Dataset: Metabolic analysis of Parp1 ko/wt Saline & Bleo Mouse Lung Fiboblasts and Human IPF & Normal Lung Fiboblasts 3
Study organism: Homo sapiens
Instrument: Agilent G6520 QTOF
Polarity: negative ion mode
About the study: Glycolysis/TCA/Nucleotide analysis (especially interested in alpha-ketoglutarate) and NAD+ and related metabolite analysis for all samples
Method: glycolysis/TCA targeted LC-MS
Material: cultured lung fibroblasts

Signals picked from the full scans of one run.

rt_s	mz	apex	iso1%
1028	219.068	9.2e2	-
1028	232.061	8.5e2	-
1029	241.215	1.2e3	-
1029	235.177	6.0e2	-
1030	334.032	9.8e2	-
1031	290.099	1.4e3	-
1031	281.247	1.2e3	-
1031	161.044	1.2e3	-
1031	205.069	6.6e2	-
1031	614.138	6.5e2	-
1031	215.128	5.9e2	-
1032	691.974	1.5e3	-
1032	328.054	1.3e3	-
1032	373.083	1.2e3	-
1032	130.052	6.9e2	-
1032	882.019	6.1e2	-
1033	145.052	1.1e3	-
1033	131.035	8.8e2	-
1033	168.040	6.6e2	-
1034	173.082	8.9e2	-
1036	755.977	8.8e2	-
1036	136.934	8.0e2	-
1036	253.218	7.0e2	-
1037	154.992	9.5e2	-
1038	210.998	1.5e3	-
1038	300.048	1.2e3	-
1038	299.000	7.4e2	-
1038	73.029	5.8e2	-
1039	227.199	8.1e2	-
1040	325.042	1.6e3	-
1040	308.989	8.1e2	-
1040	171.136	7.9e2	-
1040	258.039	5.8e2	-
1041	302.943	1.3e3	-
1041	285.101	1.1e3	-
1041	274.028	7.2e2	-
1042	115.073	1.1e3	-
1042	132.937	8.2e2	-
1043	223.018	8.0e2	-
1043	349.052	7.3e2	-
1043	387.007	6.9e2	-
1044	198.996	1.5e3	-
1044	984.008	1.2e3	-
1044	288.965	9.6e2	-
1044	253.214	7.1e2	-
1045	168.984	1.1e3	-
1045	258.920	6.9e2	-
1045	304.942	6.7e2	-
1045	347.005	6.2e2	-
1045	122.906	5.8e2	-
1046	431.033	7.4e2	-
1047	401.017	1.6e3	-
1047	231.016	1.1e3	-
1047	323.000	1.0e3	-
1047	348.960	1.0e3	-
1047	235.992	9.9e2	-
1047	319.039	9.6e2	-
1047	116.972	8.9e2	-
1047	134.864	8.5e2	-
1047	145.013	6.8e2	-
1047	511.021	5.9e2	-
1048	306.988	1.7e3	-
1048	348.086	1.4e3	-
1048	375.027	9.8e2	-
1048	193.051	7.4e2	-
1048	531.092	6.5e2	-
1048	129.017	6.1e2	-
1049	489.037	1.6e3	28
1049	583.065	1.5e3	41
1049	316.979	1.4e3	-
1049	270.966	1.3e3	-
1049	519.049	1.2e3	-
1049	172.005	9.1e2	-
1049	371.018	9.1e2	-
1049	343.018	8.5e2	-
1049	391.000	7.1e2	-
1049	426.986	6.5e2	-
1050	384.984	1.3e3	-
1050	338.974	1.1e3	-
1050	267.044	6.7e2	-
1051	959.982	1.7e3	-
1051	525.069	1.5e3	-
1051	332.959	1.0e3	-
1051	357.084	9.5e2	-
1051	391.003	7.2e2	-
1051	856.986	6.9e2	-
1051	253.218	6.0e2	-
1051	728.997	5.8e2	-
1053	386.997	1.4e3	-
1053	216.909	1.2e3	-
1053	446.053	9.2e2	-
1053	378.970	9.2e2	-
1053	996.280	8.6e2	-
1053	253.215	6.9e2	-
1053	193.054	6.6e2	-
1054	394.944	9.6e2	-
1054	582.070	6.2e2	-
1055	118.942	1.1e3	-
1055	426.079	9.3e2	-
1056	302.534	1.6e3	-
1056	563.063	8.0e2	-
1057	168.991	1.6e3	-
1057	302.528	1.6e3	-
1057	134.913	1.1e3	-
1057	441.990	6.1e2	-
1058	431.052	8.3e2	-
1058	523.043	7.9e2	-
1058	563.071	7.8e2	-
1058	455.092	7.6e2	-
1058	344.031	6.6e2	-
1059	198.952	8.0e2	-
1059	282.016	7.0e2	-
1059	535.035	6.8e2	-
1059	380.001	6.6e2	-
1059	178.839	6.0e2	-
1060	168.989	1.7e3	-
1060	324.949	9.0e2	-
1060	152.937	8.0e2	-
1060	156.985	7.1e2	-
1060	171.099	6.8e2	-
1060	565.262	6.6e2	-
1060	423.025	6.2e2	-
1061	503.083	7.4e2	-
1061	146.042	6.9e2	-
1061	702.075	6.3e2	-
1062	284.264	1.1e3	-
1062	285.102	7.6e2	-
1062	669.107	7.5e2	-
1062	445.023	6.4e2	-
1063	380.994	8.3e2	-
1063	487.291	6.9e2	-
1063	241.142	6.1e2	-
1064	299.006	8.8e2	-
1065	305.038	1.5e3	-
1065	232.922	1.3e3	-
1065	235.175	6.5e2	-
1065	693.970	6.5e2	-
1066	334.092	1.2e3	-
1066	134.865	1.1e3	-
1066	882.026	6.4e2	-
1066	939.997	5.7e2	-
1067	134.044	1.4e3	-
1067	328.111	1.2e3	-
1067	281.249	1.1e3	-
1067	502.007	1.1e3	-
1067	249.034	9.4e2	-
1067	487.284	8.3e2	-
1067	516.052	7.9e2	-
1067	909.053	6.5e2	-
1068	258.918	9.1e2	-
1068	576.069	7.1e2	-
1069	731.070	1.7e3	29
1069	715.098	1.3e3	-
1069	345.009	1.3e3	-
1069	145.014	1.0e3	-
1069	398.955	8.0e2	-
1069	286.910	6.7e2	-
1070	211.001	1.5e3	-
1070	692.064	1.1e3	-
1070	428.055	6.7e2	-
1070	256.121	6.0e2	-
1071	708.044	1.5e3	-
1071	280.023	9.9e2	-
1071	328.113	9.8e2	-
1071	138.981	7.0e2	-
1071	418.941	6.6e2	-
1072	360.983	1.4e3	-
1072	382.987	1.2e3	-
1072	176.043	1.0e3	-
1072	192.961	7.7e2	-
1072	136.936	7.6e2	-
1073	122.907	7.1e2	-
1074	481.983	1.6e3	-
1074	466.009	1.3e3	-
1074	134.046	7.7e2	-
1075	442.983	1.5e3	-
1075	156.991	1.1e3	-
1075	210.998	1.1e3	-
1075	556.950	7.6e2	-
1075	338.066	7.6e2	-
1075	137.025	5.9e2	-
1076	458.958	1.1e3	-
1078	157.122	1.6e3	-
1078	480.968	9.2e2	-
1078	996.285	7.4e2	-
1079	136.932	1.1e3	-
1079	382.995	8.6e2	-
1079	299.002	7.5e2	-
1079	291.080	6.6e2	-
1080	354.052	1.4e3	-
1080	1005.969	1.1e3	-
1080	142.019	6.9e2	-
1082	175.945	1.1e3	-
1082	176.977	9.7e2	-
1082	227.201	7.9e2	-
1083	352.858	1.2e3	-
1083	285.100	9.0e2	-
1084	254.916	1.5e3	-
1084	170.902	1.4e3	-
1084	294.881	1.2e3	-
